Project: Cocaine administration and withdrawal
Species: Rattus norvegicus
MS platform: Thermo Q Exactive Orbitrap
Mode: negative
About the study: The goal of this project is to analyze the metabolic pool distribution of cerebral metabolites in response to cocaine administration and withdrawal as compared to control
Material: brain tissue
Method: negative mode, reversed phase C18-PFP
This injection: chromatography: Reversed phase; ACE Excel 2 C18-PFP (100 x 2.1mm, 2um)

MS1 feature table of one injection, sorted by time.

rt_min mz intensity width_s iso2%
2.18 595.2 6.8e3 2 -
2.18 472.2 6.5e3 3 -
2.18 934.9 6.3e3 4 -
2.18 921.9 6.3e3 3 -
2.19 500.3 3.7e4 2 22
2.19 643.4 3.2e4 1 -
2.19 434.3 2.7e4 2 -
2.19 644.4 2.3e4 2 -
2.19 706.0 2.2e4 3 -
2.19 548.2 1.7e4 2 -
2.19 572.3 1.4e4 2 -
2.19 620.4 1.4e4 2 -
2.19 904.8 1.3e4 5 -
2.19 615.5 1.2e4 2 -
2.19 383.9 1.2e4 3 -
2.19 316.2 1.0e4 3 -
2.19 646.4 9.3e3 3 -
2.19 302.2 9.0e3 3 -
2.19 641.3 8.7e3 3 -
2.19 678.2 8.0e3 3 -
2.19 869.2 7.9e3 2 -
2.19 521.2 7.6e3 1 -
2.19 659.0 7.2e3 4 -
2.19 473.2 7.1e3 3 -
2.19 872.9 7.1e3 2 -
2.19 598.4 6.7e3 3 -
2.19 738.0 6.3e3 2 -
2.19 607.1 6.2e3 2 -
2.19 885.4 5.8e3 4 -
2.20 638.3 3.3e4 2 -
2.20 340.1 2.9e4 3 15
2.20 178.2 2.4e4 3 -
2.20 248.9 1.9e4 2 -
2.20 637.3 1.2e4 2 -
2.20 324.3 1.1e4 2 -
2.20 673.2 1.0e4 3 -
2.20 865.2 8.9e3 3 -
2.20 528.2 8.5e3 3 -
2.20 753.4 7.7e3 3 -
2.20 328.2 7.3e3 4 -
2.20 765.7 7.0e3 4 -
2.20 867.7 7.0e3 5 -
2.20 161.0 6.6e3 5 -
2.20 239.2 6.6e3 2 -
2.20 680.2 6.1e3 6 -
2.20 583.0 5.7e3 1 -
2.20 630.4 2.9e4 1 -
2.20 301.1 2.4e4 2 -
2.20 349.2 1.7e4 2 -
2.20 640.4 9.8e3 2 -
2.20 559.3 9.2e3 4 -
2.20 350.2 9.0e3 2 -
2.20 298.2 8.7e3 4 -
2.20 475.2 7.6e3 3 -
2.20 116.1 7.5e3 3 -
2.20 281.3 7.1e3 3 -
2.20 585.2 6.4e3 3 -
2.20 376.2 6.3e3 3 -
2.20 661.6 6.2e3 2 -
2.20 383.3 6.2e3 3 -
2.20 529.3 6.1e3 4 -
2.20 652.3 5.8e3 3 -
2.21 859.3 2.5e4 3 -
2.21 445.1 2.3e4 2 23
2.21 172.2 1.7e4 2 -
2.21 926.4 1.6e4 1 -
2.21 724.1 1.3e4 2 -
2.21 444.4 1.2e4 2 -
2.21 339.3 1.0e4 3 -
2.21 848.3 9.7e3 1 -
2.21 505.3 9.7e3 2 -
2.21 669.2 8.0e3 5 -
2.21 601.2 7.0e3 4 -
2.21 780.2 6.9e3 3 -
2.21 974.6 6.6e3 2 -
2.21 534.0 6.1e3 5 -
2.22 258.1 3.2e4 2 -
2.22 420.2 2.7e4 2 11
2.22 260.2 2.4e4 2 -
2.22 458.1 2.0e4 2 -
2.22 330.2 1.6e4 2 -
2.22 520.3 1.3e4 2 -
2.22 463.9 1.0e4 3 -
2.22 655.2 9.6e3 3 -
2.22 538.2 9.0e3 3 -
2.22 779.1 7.8e3 3 -
2.22 265.2 7.7e3 3 -
2.22 760.2 6.7e3 2 -
2.22 276.1 1.0e4 2 -
2.23 297.1 2.1e4 2 -
2.24 654.0 2.6e4 2 -
2.24 582.2 6.5e3 3 -
2.24 939.1 6.2e3 2 -
2.25 712.2 2.1e4 2 -
2.25 735.2 1.4e4 1 -
2.25 378.2 1.1e4 2 -
2.25 396.2 1.0e4 7 -
2.25 720.0 9.2e3 2 -
2.25 651.1 8.6e3 2 -
2.25 737.3 8.5e3 2 -
2.25 961.0 5.9e3 4 -
2.26 363.2 6.3e3 3 -
2.26 782.6 7.1e3 2 -
2.27 358.1 2.0e4 3 -
2.27 373.2 1.1e4 2 -
2.27 367.1 1.1e4 2 -
2.27 380.2 8.4e3 3 -
2.27 605.9 8.2e3 2 -
2.27 607.3 6.7e3 3 -
2.28 455.1 2.5e4 2 -
2.28 608.1 1.1e4 3 -
2.28 271.1 1.0e4 2 -
2.28 498.3 6.1e3 3 -
2.29 282.2 1.7e4 2 -
2.29 521.2 9.3e3 2 -
2.29 352.3 8.1e3 3 -
2.29 793.0 6.0e3 6 -
2.29 288.9 5.7e3 2 -
2.30 172.1 2.3e4 2 -
2.30 423.2 2.3e4 2 28
2.30 192.0 2.1e4 2 -
2.30 450.2 1.2e4 5 -
2.30 785.2 9.1e3 2 -
2.30 862.1 8.4e3 4 -
2.30 197.1 6.2e3 22 -
2.30 809.8 6.0e3 8 -
2.30 806.6 1.5e4 2 -
2.31 384.3 7.5e3 3 -
2.31 269.2 6.2e3 2 -
2.32 389.0 3.1e4 2 -
2.32 815.4 1.2e4 3 -
2.32 388.4 1.1e4 2 -
2.32 397.3 9.5e3 3 -
2.33 299.1 1.1e4 2 -
2.33 416.1 9.6e3 2 -
2.33 550.3 9.3e3 2 -
2.33 506.3 8.8e3 2 -
2.33 417.2 8.4e3 3 -
2.34 358.1 1.6e4 2 -
2.34 657.7 7.9e3 2 -
2.35 258.1 2.4e4 2 -
2.35 233.1 1.4e4 2 -
2.35 376.1 8.3e3 2 -
2.35 398.2 7.9e3 4 -
2.35 244.1 6.8e3 4 -
2.35 696.3 6.7e3 2 -
2.35 253.2 6.6e3 3 -
2.36 393.2 6.5e3 2 -
2.38 668.3 7.5e3 3 -
2.38 468.1 6.6e3 2 -
2.38 394.2 6.1e3 2 -
2.39 248.0 2.6e4 2 -
2.39 326.1 1.9e4 3 -
2.39 330.2 1.2e4 2 -
2.39 272.1 8.7e3 2 -
2.39 204.0 7.9e3 2 -
2.39 765.2 7.0e3 5 -
2.39 958.4 6.3e3 6 -
2.40 765.7 1.0e4 4 -
2.40 492.2 9.9e3 2 -
2.40 325.1 8.6e3 2 -
2.40 310.2 7.9e3 2 -
2.40 801.3 7.3e3 4 -
2.40 484.1 7.2e3 2 -
2.40 948.0 6.3e3 3 -
2.40 444.1 3.4e4 2 -
2.40 383.2 1.1e4 2 -
2.40 648.2 6.7e3 3 -
2.40 535.3 6.6e3 2 -
2.40 947.5 6.3e3 3 -
2.40 466.2 6.1e3 2 -
2.41 852.3 2.2e4 3 26
2.41 354.1 1.8e4 2 -
2.41 458.1 1.3e4 2 -
2.41 802.1 8.2e3 2 -
2.42 851.3 1.5e4 2 -
2.42 729.1 1.4e4 2 -
2.42 572.2 1.1e4 3 -
2.43 463.3 9.8e3 2 -
2.43 795.4 7.4e3 4 -
2.43 573.2 7.1e3 4 -
2.44 260.1 2.9e4 2 -
2.44 370.1 2.3e4 2 -
2.44 792.4 6.8e3 3 -
2.44 322.1 3.3e4 2 -
2.44 327.1 9.7e3 2 -
2.44 314.2 8.5e3 2 -
2.44 373.1 7.7e3 3 -
2.44 983.5 6.7e3 3 -
2.44 919.3 5.8e3 4 -
2.45 920.1 1.3e4 3 -
2.45 580.2 1.0e4 2 -
2.46 192.1 3.6e4 2 -
2.46 165.0 8.4e3 3 -
2.46 493.1 8.2e3 2 -
2.46 486.1 7.6e3 2 -
2.46 449.0 7.2e3 2 -
2.46 283.2 6.8e3 3 -
2.46 288.1 6.0e3 3 -
2.46 195.0 5.8e3 3 -
